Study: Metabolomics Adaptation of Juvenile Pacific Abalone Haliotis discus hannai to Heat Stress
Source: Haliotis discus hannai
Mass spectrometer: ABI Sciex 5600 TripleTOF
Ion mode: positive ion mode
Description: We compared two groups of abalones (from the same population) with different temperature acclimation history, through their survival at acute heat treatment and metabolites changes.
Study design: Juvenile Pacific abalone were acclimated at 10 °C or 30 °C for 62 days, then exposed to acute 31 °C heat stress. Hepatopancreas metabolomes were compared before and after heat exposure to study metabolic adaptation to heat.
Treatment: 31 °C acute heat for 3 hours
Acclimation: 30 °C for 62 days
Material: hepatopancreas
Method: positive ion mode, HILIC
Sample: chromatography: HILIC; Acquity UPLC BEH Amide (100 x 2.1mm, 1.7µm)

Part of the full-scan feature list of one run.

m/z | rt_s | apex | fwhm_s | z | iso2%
480.307 | 255 | 4.6e3 | 4 | 2 | -
187.609 | 255 | 4.2e3 | 6 | 2 | -
959.617 | 255 | 4.0e3 | 6 | 1 | 30
939.638 | 255 | 3.6e3 | 4 | - | -
1191.266 | 255 | 2.7e3 | 4 | - | -
488.297 | 256 | 2.2e4 | 3 | 2 | -
546.832 | 256 | 1.3e4 | 6 | 2 | -
421.767 | 256 | 7.5e3 | 4 | - | -
382.267 | 256 | 5.6e3 | 6 | - | -
780.993 | 256 | 4.6e3 | 5 | 2 | -
1132.727 | 256 | 4.5e3 | 4 | - | -
597.385 | 256 | 3.9e3 | 6 | - | -
1073.692 | 256 | 2.7e3 | 4 | 2 | -
1007.674 | 256 | 2.6e3 | 4 | - | -
517.315 | 256 | 2.6e3 | 6 | - | -
507.277 | 256 | 1.9e4 | 6 | - | -
663.913 | 256 | 1.4e4 | 4 | 2 | -
605.372 | 256 | 1.3e4 | 5 | - | -
304.688 | 256 | 1.1e4 | 2 | 2 | -
725.459 | 256 | 1.0e4 | 6 | - | -
956.609 | 256 | 4.5e3 | 4 | - | -
551.308 | 256 | 4.2e3 | 6 | - | -
612.415 | 256 | 4.0e3 | 6 | - | -
1015.658 | 256 | 3.8e3 | 5 | 1 | -
839.531 | 256 | 3.7e3 | 6 | 2 | -
624.352 | 256 | 3.1e3 | 6 | - | -
364.229 | 256 | 2.6e3 | 5 | - | -
333.132 | 257 | 2.7e4 | 6 | 1 | -
450.211 | 257 | 1.4e4 | 4 | 1 | -
567.290 | 257 | 1.3e4 | 5 | 1 | -
434.234 | 257 | 1.2e4 | 6 | - | -
390.199 | 257 | 9.7e3 | 6 | - | -
262.183 | 257 | 8.1e3 | 10 | - | -
259.152 | 257 | 6.6e3 | 9 | - | -
435.234 | 257 | 6.1e3 | 3 | 1 | -
317.155 | 257 | 1.6e4 | 6 | 1 | -
265.189 | 257 | 1.0e4 | 6 | - | -
287.127 | 257 | 4.8e3 | 4 | - | -
157.043 | 257 | 3.0e3 | 8 | - | -
570.265 | 257 | 2.8e3 | 4 | - | -
306.213 | 258 | 1.4e4 | 5 | 1 | -
177.134 | 258 | 9.1e3 | 3 | - | -
189.137 | 258 | 2.8e3 | 4 | - | -
598.413 | 258 | 2.6e3 | 7 | - | -
294.213 | 259 | 5.5e3 | 3 | - | -
298.083 | 259 | 2.8e3 | 9 | - | -
200.075 | 259 | 1.8e4 | 9 | - | -
159.031 | 259 | 1.8e4 | 3 | - | -
283.161 | 259 | 5.7e3 | 9 | - | -
191.149 | 260 | 5.3e3 | 4 | - | -
152.055 | 260 | 4.1e3 | 6 | - | -
105.109 | 260 | 3.8e3 | 4 | - | -
214.090 | 260 | 3.0e3 | 5 | - | -
297.081 | 260 | 9.0e3 | 8 | - | -
230.069 | 260 | 5.5e3 | 11 | - | -
364.254 | 260 | 4.5e3 | 4 | - | -
164.070 | 260 | 3.4e3 | 2 | - | -
214.092 | 260 | 2.5e3 | 6 | - | -
570.419 | 261 | 5.0e3 | 7 | 1 | -
81.069 | 261 | 3.4e3 | 12 | - | -
279.158 | 262 | 9.0e3 | 24 | - | -
274.666 | 262 | 8.3e3 | 3 | - | -
203.111 | 262 | 7.3e3 | 19 | - | -
240.119 | 262 | 4.8e3 | 3 | - | -
370.254 | 262 | 3.0e3 | 8 | - | -
246.191 | 262 | 2.0e4 | 10 | - | -
374.264 | 262 | 6.2e3 | 2 | - | -
273.658 | 262 | 5.7e3 | 6 | - | -
85.028 | 262 | 4.9e3 | 4 | - | -
256.963 | 262 | 4.9e3 | 11 | - | -
262.186 | 262 | 3.9e3 | 6 | - | -
197.057 | 263 | 1.3e4 | 2 | - | -
152.069 | 263 | 6.9e3 | 3 | - | -
71.951 | 263 | 4.2e3 | 10 | - | -
488.339 | 263 | 3.7e3 | 8 | - | -
154.040 | 263 | 2.6e3 | 11 | - | -
135.013 | 264 | 1.1e4 | 3 | 1 | -
90.915 | 264 | 6.8e3 | 4 | - | -
273.662 | 264 | 4.5e3 | 8 | - | -
466.250 | 264 | 2.6e3 | 3 | - | -
150.056 | 264 | 1.7e4 | 4 | - | -
133.030 | 264 | 1.4e4 | 3 | - | -
308.094 | 264 | 1.3e4 | 4 | 1 | -
134.116 | 264 | 8.7e3 | 6 | - | -
160.096 | 264 | 5.7e3 | 3 | - | -
357.001 | 264 | 5.0e3 | 3 | - | -
107.084 | 264 | 4.7e3 | 20 | - | -
200.985 | 264 | 3.7e3 | 3 | - | -
248.026 | 264 | 3.6e3 | 3 | - | -
611.185 | 264 | 2.5e3 | 18 | - | -
159.031 | 265 | 2.0e4 | 13 | - | -
186.074 | 265 | 1.9e4 | 4 | - | -
244.078 | 265 | 1.7e4 | 5 | - | -
274.074 | 265 | 1.5e4 | 3 | - | -
143.054 | 265 | 1.1e4 | 18 | - | -
168.064 | 265 | 8.8e3 | 3 | - | -
346.220 | 265 | 7.1e3 | 4 | 1 | -
229.164 | 265 | 6.6e3 | 6 | - | -
222.095 | 265 | 5.7e3 | 4 | - | -
476.328 | 265 | 4.9e3 | 7 | 1 | -
329.241 | 265 | 4.1e3 | 6 | - | -
320.063 | 265 | 3.5e3 | 3 | - | -
70.064 | 265 | 8.6e3 | 8 | - | -
200.047 | 265 | 5.6e3 | 8 | - | -
393.246 | 265 | 5.0e3 | 5 | - | -
180.977 | 265 | 4.9e3 | 16 | - | -
126.053 | 265 | 3.6e3 | 4 | - | -
137.044 | 265 | 2.8e3 | 6 | - | -
282.049 | 265 | 2.6e3 | 7 | - | -
254.067 | 265 | 2.5e3 | 6 | - | -
167.077 | 265 | 2.5e3 | 3 | - | -
216.042 | 266 | 1.8e4 | 2 | - | -
129.112 | 266 | 4.1e3 | 8 | - | -
244.638 | 266 | 3.7e3 | 4 | - | -
388.180 | 266 | 3.3e3 | 3 | - | -
82.997 | 266 | 2.7e3 | 16 | - | -
260.158 | 267 | 1.0e4 | 4 | - | -
170.046 | 267 | 6.6e3 | 3 | - | -
180.050 | 267 | 3.7e3 | 3 | - | -
789.338 | 267 | 2.8e3 | 3 | 1 | -
459.278 | 267 | 2.7e3 | 3 | - | -
92.049 | 268 | 1.2e4 | 4 | - | -
241.154 | 268 | 8.5e3 | 3 | - | -
238.105 | 268 | 4.5e3 | 4 | - | -
136.038 | 268 | 4.3e3 | 4 | - | -
105.069 | 268 | 3.4e3 | 20 | - | -
590.385 | 268 | 3.0e3 | 4 | 1 | -
93.057 | 268 | 2.9e3 | 4 | - | -
176.010 | 269 | 2.4e4 | 4 | - | -
231.111 | 269 | 2.0e4 | 3 | 1 | -
152.069 | 269 | 2.0e4 | 3 | - | -
412.148 | 269 | 1.7e4 | 3 | - | -
253.094 | 269 | 1.2e4 | 3 | - | -
434.127 | 269 | 1.1e4 | 3 | - | -
205.085 | 269 | 9.8e3 | 22 | - | -
313.056 | 269 | 9.0e3 | 3 | - | -
116.045 | 269 | 8.4e3 | 4 | - | -
281.050 | 269 | 8.3e3 | 19 | - | -
220.044 | 269 | 7.4e3 | 3 | - | -
187.122 | 269 | 6.5e3 | 3 | 1 | 68
293.087 | 269 | 6.3e3 | 4 | 1 | -
110.059 | 269 | 5.8e3 | 3 | - | -
414.161 | 269 | 4.2e3 | 3 | - | -
178.007 | 269 | 3.7e3 | 3 | - | -
184.080 | 269 | 3.3e3 | 14 | - | -
551.209 | 269 | 2.6e3 | 3 | - | -
149.022 | 269 | 1.7e4 | 17 | - | -
266.160 | 269 | 1.4e4 | 3 | - | -
137.637 | 269 | 9.8e3 | 4 | - | -
278.117 | 270 | 1.3e4 | 6 | - | -
417.195 | 270 | 9.8e3 | 4 | 1 | -
264.121 | 270 | 5.6e3 | 2 | - | -
375.203 | 270 | 3.0e3 | 4 | - | -
475.323 | 271 | 1.5e4 | 8 | 1 | -
258.126 | 271 | 1.3e4 | 3 | - | -
162.074 | 271 | 9.7e3 | 3 | - | -
333.176 | 271 | 8.5e3 | 4 | - | -
74.059 | 271 | 7.7e3 | 20 | - | -
175.105 | 271 | 3.4e3 | 3 | - | -
216.054 | 271 | 3.2e3 | 6 | - | -
199.052 | 271 | 6.9e3 | 5 | - | -
220.090 | 271 | 6.7e3 | 3 | - | -
82.051 | 272 | 3.8e3 | 6 | - | -
83.950 | 272 | 3.9e3 | 16 | - | -
298.081 | 272 | 3.0e3 | 10 | - | -
750.304 | 273 | 1.6e4 | 6 | 1 | 21
231.169 | 273 | 7.8e3 | 5 | - | -
223.074 | 273 | 3.3e3 | 5 | - | -
375.655 | 273 | 3.0e3 | 4 | - | -
371.264 | 274 | 1.5e4 | 6 | - | -
244.109 | 274 | 1.3e4 | 4 | - | -
393.245 | 274 | 9.5e3 | 6 | 1 | -
258.180 | 274 | 8.5e3 | 5 | - | -
100.074 | 274 | 8.3e3 | 8 | - | -
98.070 | 274 | 6.6e3 | 18 | - | -
141.046 | 274 | 4.4e3 | 3 | - | -
302.114 | 274 | 3.4e3 | 3 | - | -
273.179 | 274 | 2.8e3 | 5 | - | -
271.211 | 274 | 2.8e3 | 5 | - | -
215.174 | 274 | 2.6e4 | 6 | 1 | -
70.064 | 274 | 1.4e4 | 7 | - | -
145.096 | 274 | 9.5e3 | 5 | - | -
112.086 | 274 | 9.5e3 | 7 | - | -
498.399 | 274 | 6.0e3 | 9 | - | -
111.043 | 274 | 5.7e3 | 6 | - | -
167.079 | 274 | 4.5e3 | 6 | - | -
280.161 | 274 | 4.3e3 | 6 | - | -
229.153 | 274 | 4.1e3 | 5 | - | -
251.184 | 274 | 3.7e3 | 12 | - | -
237.155 | 274 | 3.6e3 | 5 | - | -
81.044 | 274 | 3.5e3 | 18 | - | -
243.169 | 274 | 3.3e3 | 6 | - | -
285.252 | 274 | 3.3e3 | 5 | - | -
500.353 | 274 | 3.0e3 | 6 | - | -
456.280 | 274 | 2.9e3 | 6 | - | -
345.236 | 274 | 2.6e3 | 5 | - | -
198.147 | 275 | 1.5e4 | 7 | - | -
281.147 | 275 | 1.3e4 | 3 | - | -
128.069 | 275 | 1.3e4 | 4 | - | -
287.156 | 275 | 1.1e4 | 2 | - | -
329.241 | 275 | 5.5e3 | 8 | - | -
272.195 | 275 | 5.1e3 | 6 | - | -
249.155 | 275 | 3.8e3 | 5 | - | -
388.254 | 275 | 3.3e3 | 3 | 1 | -
304.221 | 275 | 3.2e3 | 3 | - | -
237.630 | 275 | 3.1e3 | 5 | - | -
315.227 | 275 | 2.5e3 | 6 | - | -
265.174 | 276 | 1.8e4 | 3 | - | -
204.085 | 276 | 1.1e4 | 4 | - | -
243.631 | 276 | 7.6e3 | 5 | - | -
295.185 | 276 | 3.8e3 | 3 | - | -
292.115 | 276 | 3.0e3 | 3 | - | -
250.093 | 276 | 4.5e3 | 6 | - | -
224.026 | 276 | 2.9e3 | 3 | - | -
518.266 | 277 | 2.2e4 | 4 | 1 | 10
221.091 | 277 | 1.6e4 | 5 | 1 | -
413.997 | 277 | 1.2e4 | 4 | 1 | 19
288.982 | 277 | 9.9e3 | 3 | - | -
163.967 | 277 | 8.8e3 | 3 | - | -
395.024 | 277 | 7.9e3 | 7 | 1 | -
168.064 | 277 | 6.6e3 | 5 | - | -
269.159 | 277 | 6.6e3 | 4 | - | -
318.192 | 278 | 1.0e4 | 3 | 1 | -
171.075 | 278 | 8.3e3 | 5 | - | -
206.138 | 278 | 5.4e3 | 3 | - | -
270.009 | 278 | 4.0e3 | 3 | - | -
773.074 | 278 | 1.8e4 | 8 | 1 | 32
523.045 | 279 | 1.3e4 | 8 | - | -
273.017 | 279 | 7.9e3 | 6 | - | -
387.034 | 279 | 7.4e3 | 6 | - | -
232.153 | 279 | 7.2e3 | 2 | - | -
109.014 | 279 | 4.7e3 | 4 | - | -
308.104 | 279 | 4.5e3 | 3 | - | -
1054.482 | 279 | 3.5e3 | 4 | - | -
970.801 | 279 | 2.5e3 | 3 | - | -
630.072 | 280 | 1.7e4 | 6 | - | -
398.032 | 280 | 1.4e4 | 8 | 1 | 15
148.002 | 280 | 1.2e4 | 3 | - | -
393.076 | 280 | 9.8e3 | 4 | - | -
831.130 | 280 | 8.9e3 | 4 | 1 | 30
644.105 | 280 | 5.2e3 | 4 | - | -
700.573 | 280 | 4.3e3 | 4 | 1 | -
707.562 | 280 | 4.2e3 | 3 | - | -
976.476 | 280 | 3.3e3 | 3 | - | -
648.060 | 280 | 3.3e3 | 4 | - | -
574.559 | 280 | 3.0e3 | 5 | 1 | -
977.809 | 280 | 2.7e3 | 3 | - | -
626.581 | 280 | 1.6e4 | 4 | 1 | -
123.043 | 280 | 1.2e4 | 3 | - | -
1019.645 | 280 | 1.2e4 | 4 | 1 | -
110.006 | 280 | 9.9e3 | 5 | - | -
636.094 | 280 | 8.5e3 | 4 | 2 | -
705.612 | 280 | 8.1e3 | 4 | 1 | -
1063.629 | 280 | 7.6e3 | 4 | 1 | 38
637.072 | 280 | 6.6e3 | 4 | 1 | -
1188.643 | 280 | 5.5e3 | 4 | 1 | 57
1018.816 | 280 | 5.2e3 | 3 | - | -
225.088 | 280 | 5.1e3 | 5 | - | -
1090.814 | 280 | 5.1e3 | 3 | - | -
1023.103 | 280 | 4.7e3 | 7 | - | -
1064.130 | 280 | 4.1e3 | 4 | 2 | -
1133.142 | 280 | 3.8e3 | 2 | 1 | -
930.130 | 280 | 3.3e3 | 3 | - | -
977.141 | 280 | 3.2e3 | 4 | - | -
145.042 | 280 | 3.0e3 | 3 | - | -
557.123 | 280 | 2.9e3 | 3 | - | -
1097.816 | 280 | 2.8e3 | 3 | - | -
706.109 | 280 | 2.8e3 | 4 | 2 | -
1143.497 | 280 | 2.8e3 | 3 | - | -
700.080 | 280 | 2.7e3 | 5 | 1 | -
825.589 | 280 | 2.6e3 | 6 | - | -
136.074 | 281 | 2.7e4 | 4 | 1 | -
689.086 | 281 | 2.7e4 | 4 | - | -
165.053 | 281 | 2.7e4 | 5 | 1 | -
635.589 | 281 | 2.6e4 | 4 | 1 | -
769.617 | 281 | 2.6e4 | 4 | 2 | -
760.107 | 281 | 2.1e4 | 4 | - | -
830.625 | 281 | 2.1e4 | 4 | - | -
1072.143 | 281 | 2.0e4 | 4 | 2 | -
690.085 | 281 | 2.0e4 | 3 | 2 | -
879.105 | 281 | 2.0e4 | 4 | 1 | 13
955.642 | 281 | 2.0e4 | 4 | 2 | -
1081.157 | 281 | 1.8e4 | 4 | 2 | -
698.602 | 281 | 1.8e4 | 4 | 2 | -
761.106 | 281 | 1.7e4 | 4 | 2 | -
939.615 | 281 | 1.6e4 | 4 | 1 | 17
938.617 | 281 | 1.6e4 | 3 | - | -
814.102 | 281 | 1.5e4 | 4 | 1 | 20
1143.662 | 281 | 1.5e4 | 4 | 1 | 43
1134.651 | 281 | 1.5e4 | 3 | 1 | 54
1197.156 | 281 | 1.4e4 | 3 | 1 | 61
754.090 | 281 | 1.4e4 | 5 | 1 | -
876.607 | 281 | 1.3e4 | 4 | 1 | 19
1126.138 | 281 | 1.2e4 | 4 | 1 | 71
751.594 | 281 | 1.1e4 | 4 | 1 | 24
1018.652 | 281 | 1.1e4 | 4 | - | -
563.569 | 281 | 1.0e4 | 4 | 2 | -
1096.482 | 281 | 1.0e4 | 4 | - | -
1197.658 | 281 | 9.7e3 | 4 | 2 | -
893.635 | 281 | 9.2e3 | 4 | - | -
939.117 | 281 | 8.8e3 | 4 | 1 | -
1135.151 | 281 | 8.3e3 | 3 | 2 | -
125.640 | 281 | 7.1e3 | 6 | - | -
1004.123 | 281 | 5.9e3 | 4 | 1 | -
147.042 | 281 | 5.4e3 | 3 | - | -
1144.839 | 281 | 4.5e3 | 3 | - | -
1055.141 | 281 | 4.4e3 | 4 | 3 | -
1059.815 | 281 | 4.3e3 | 3 | 3 | -
91.053 | 281 | 4.2e3 | 8 | - | -
1096.816 | 281 | 3.9e3 | 4 | 3 | -
1184.836 | 281 | 3.9e3 | 3 | 3 | -
1132.477 | 281 | 3.7e3 | 2 | - | -
1126.638 | 281 | 3.6e3 | 3 | 1 | -
1101.490 | 281 | 3.3e3 | 4 | 3 | -
645.100 | 281 | 3.3e3 | 3 | - | -
1179.159 | 281 | 3.3e3 | 2 | - | -
950.608 | 281 | 3.2e3 | 5 | - | -
1012.472 | 281 | 3.1e3 | 4 | 3 | -
307.094 | 281 | 3.0e3 | 3 | - | -
1084.150 | 281 | 3.0e3 | 4 | - | -
1189.145 | 281 | 2.9e3 | 4 | 2 | -
1137.488 | 281 | 2.9e3 | 3 | - | -
971.138 | 281 | 2.9e3 | 3 | 3 | -
1013.620 | 281 | 2.9e3 | 3 | - | -
1174.152 | 281 | 2.9e3 | 3 | - | -
1019.479 | 281 | 2.7e3 | 4 | - | -
1187.505 | 281 | 2.7e3 | 3 | - | -
831.627 | 281 | 2.0e4 | 4 | 1 | -
643.104 | 281 | 1.4e4 | 4 | - | -
243.099 | 281 | 1.2e4 | 3 | - | -
894.639 | 281 | 1.1e4 | 4 | - | -
505.056 | 281 | 1.1e4 | 5 | - | -
572.084 | 281 | 5.7e3 | 4 | - | -
743.153 | 281 | 5.7e3 | 3 | - | -
1138.487 | 281 | 5.2e3 | 3 | 3 | -
868.169 | 281 | 3.9e3 | 3 | - | -
1048.469 | 281 | 2.7e3 | 3 | - | -
394.077 | 281 | 2.6e3 | 3 | - | -
618.142 | 282 | 9.9e3 | 3 | 1 | -
368.115 | 282 | 5.5e3 | 3 | - | -
993.185 | 282 | 4.8e3 | 3 | - | -
495.124 | 282 | 2.6e3 | 3 | - | -
344.217 | 283 | 6.4e3 | 4 | - | -
228.052 | 283 | 3.8e3 | 2 | - | -
258.035 | 283 | 2.7e3 | 11 | - | -
276.179 | 283 | 2.5e4 | 3 | 1 | -
380.214 | 283 | 2.2e4 | 3 | 1 | -
518.265 | 283 | 1.9e4 | 10 | 1 | -
318.189 | 283 | 1.8e4 | 3 | - | -
804.278 | 283 | 8.1e3 | 10 | 1 | -
250.093 | 283 | 5.8e3 | 3 | - | -
472.322 | 283 | 5.4e3 | 3 | - | -
288.984 | 283 | 3.9e3 | 5 | - | -
269.160 | 283 | 3.5e3 | 3 | - | -
171.074 | 283 | 2.9e3 | 4 | - | -
247.175 | 284 | 2.0e4 | 9 | - | -
130.096 | 284 | 1.9e4 | 10 | 1 | 15
394.230 | 284 | 1.5e4 | 9 | 1 | -
242.623 | 284 | 1.2e4 | 4 | - | -
142.085 | 284 | 9.4e3 | 3 | - | -
114.090 | 284 | 6.7e3 | 5 | - | -
169.095 | 284 | 6.4e3 | 3 | - | -
214.073 | 284 | 6.2e3 | 3 | - | -
112.086 | 284 | 6.1e3 | 4 | - | -
750.304 | 284 | 5.7e3 | 4 | 1 | -
523.287 | 284 | 3.9e3 | 3 | - | -
482.270 | 284 | 3.4e3 | 3 | - | -
366.198 | 284 | 3.3e3 | 3 | - | -
388.253 | 284 | 2.8e3 | 5 | - | -
410.202 | 284 | 2.8e3 | 4 | - | -
614.423 | 284 | 2.6e3 | 4 | 1 | -
308.106 | 284 | 2.6e3 | 4 | - | -
188.127 | 285 | 2.4e4 | 4 | - | -
120.101 | 285 | 1.8e4 | 10 | - | -
152.055 | 285 | 4.4e3 | 3 | - | -
530.389 | 285 | 3.3e3 | 3 | - | -
144.101 | 285 | 2.1e4 | 7 | - | -
98.974 | 285 | 7.7e3 | 9 | - | -
598.415 | 285 | 5.5e3 | 7 | 1 | -
193.168 | 285 | 5.2e3 | 3 | - | -
159.031 | 285 | 4.8e3 | 10 | - | -
306.080 | 285 | 3.8e3 | 3 | - | -
462.086 | 285 | 3.1e3 | 6 | - | -
334.221 | 285 | 2.8e3 | 3 | - | -
260.652 | 286 | 2.0e4 | 5 | 2 | -
225.119 | 286 | 8.3e3 | 4 | - | -
203.138 | 286 | 7.9e3 | 3 | - | -
620.396 | 286 | 6.2e3 | 5 | 1 | -
344.030 | 286 | 4.7e3 | 8 | - | -
279.037 | 286 | 3.8e3 | 7 | - | -
246.191 | 286 | 3.7e3 | 3 | - | -
168.063 | 286 | 3.6e3 | 9 | - | -
236.436 | 286 | 3.5e3 | 5 | - | -
354.238 | 286 | 2.7e3 | 5 | - | -
291.201 | 287 | 1.6e4 | 3 | - | -
321.201 | 287 | 1.5e4 | 3 | 1 | -
253.109 | 287 | 1.1e4 | 3 | - | -
365.226 | 287 | 1.0e4 | 3 | - | -
203.503 | 287 | 6.8e3 | 3 | - | -
323.216 | 287 | 6.7e3 | 3 | - | -
